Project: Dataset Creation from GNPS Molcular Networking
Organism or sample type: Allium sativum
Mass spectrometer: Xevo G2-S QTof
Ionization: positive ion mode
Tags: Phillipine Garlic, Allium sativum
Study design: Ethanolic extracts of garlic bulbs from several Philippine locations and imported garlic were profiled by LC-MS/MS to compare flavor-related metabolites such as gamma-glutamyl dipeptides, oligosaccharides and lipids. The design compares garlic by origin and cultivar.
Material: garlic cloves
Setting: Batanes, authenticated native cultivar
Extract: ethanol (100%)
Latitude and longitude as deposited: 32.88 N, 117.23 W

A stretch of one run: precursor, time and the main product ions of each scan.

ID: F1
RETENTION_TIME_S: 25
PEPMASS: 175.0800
n m/z Int.
1 112.0871 124
2 116.0706 999
3 117.0734 40
4 130.0991 554
5 158.0930 277

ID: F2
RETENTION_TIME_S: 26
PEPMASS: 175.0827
n m/z Int.
1 112.0871 116
2 116.0706 999
3 130.0991 511
4 158.0930 264

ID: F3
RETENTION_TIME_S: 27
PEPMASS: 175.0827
n m/z Int.
1 112.0893 132
2 116.0706 999
3 116.9738 47
4 117.9339 170
5 130.0968 547
6 158.0930 297

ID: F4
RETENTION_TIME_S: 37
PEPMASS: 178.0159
n m/z Int.
1 102.9853 72
2 117.9339 50
3 119.0497 288
4 120.0115 309
5 120.9884 50
6 123.0450 420
7 136.0749 999
8 137.0144 753
9 138.0173 50
10 139.0093 43
11 147.0438 165
12 161.0262 76
13 165.0570 151

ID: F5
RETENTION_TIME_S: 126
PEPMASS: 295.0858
n m/z Int.
1 120.0810 827
2 121.0852 46
3 130.0501 47
4 166.0863 999
5 167.0898 65
6 186.0898 44
7 232.0970 69
8 278.1019 110

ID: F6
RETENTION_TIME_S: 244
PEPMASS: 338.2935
n m/z Int.
1 100.0745 43
2 109.1008 92
3 111.1167 142
4 114.0909 89
5 121.1010 65
6 123.1176 64
7 125.1326 64
8 128.1069 78
9 135.1172 130
10 137.1342 44
11 142.1238 55
12 149.1327 123
13 156.1414 56
14 163.1490 69
15 170.1529 48
16 177.1652 50
17 198.1863 49
18 212.2018 49
19 226.2189 52
20 240.2305 60
21 254.2487 50
22 268.2654 41
23 303.3060 584
24 304.3116 93
25 321.3171 999
26 322.3154 149

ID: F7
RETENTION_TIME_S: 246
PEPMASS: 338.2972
n m/z Int.
1 100.0766 64
2 109.1029 110
3 111.1188 166
4 114.0931 103
5 121.1032 70
6 123.1176 88
7 125.1326 105
8 128.1069 118
9 135.1196 113
10 137.1294 60
11 139.1155 43
12 142.1238 80
13 149.1352 129
14 153.1317 51
15 156.1414 66
16 163.1490 100
17 164.1514 43
18 170.1556 71
19 177.1652 47
20 184.1718 79
21 198.1921 56
22 212.1988 109
23 226.2127 74
24 240.2337 64
25 251.2400 49
26 254.2519 69
27 265.2480 47
28 268.2688 57
29 282.2800 57
30 301.0724 137
31 303.3024 572
32 304.3116 139
33 321.3134 999
34 322.3191 227

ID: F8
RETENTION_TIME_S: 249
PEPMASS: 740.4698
n m/z Int.
1 599.5076 999
2 600.5148 282

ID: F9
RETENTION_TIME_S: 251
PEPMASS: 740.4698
n m/z Int.
1 599.5076 999
2 600.5148 271

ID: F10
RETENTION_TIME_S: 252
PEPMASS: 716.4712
n m/z Int.
1 575.5072 999
2 576.5138 275

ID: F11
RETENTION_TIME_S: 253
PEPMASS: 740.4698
n m/z Int.
1 599.5076 999
2 600.5098 289
3 601.5180 700
4 602.5170 156
5 738.5152 85

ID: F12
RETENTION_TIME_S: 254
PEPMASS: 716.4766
n m/z Int.
1 575.5072 999
2 576.5138 285

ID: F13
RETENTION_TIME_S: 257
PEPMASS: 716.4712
n m/z Int.
1 575.5072 999
2 576.5089 272
3 577.5212 232

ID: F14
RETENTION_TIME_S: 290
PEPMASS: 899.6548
n m/z Int.
1 898.7684 32
2 899.7132 999
3 899.8298 11
4 899.9525 9
5 900.1244 5

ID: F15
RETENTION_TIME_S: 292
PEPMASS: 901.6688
n m/z Int.
1 899.7009 999

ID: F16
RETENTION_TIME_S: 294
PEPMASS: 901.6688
n m/z Int.
1 899.6887 999

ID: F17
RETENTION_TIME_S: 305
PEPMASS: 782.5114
n m/z Int.
1 184.0746 999

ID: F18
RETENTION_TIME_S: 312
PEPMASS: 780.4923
n m/z Int.
1 780.5516 999
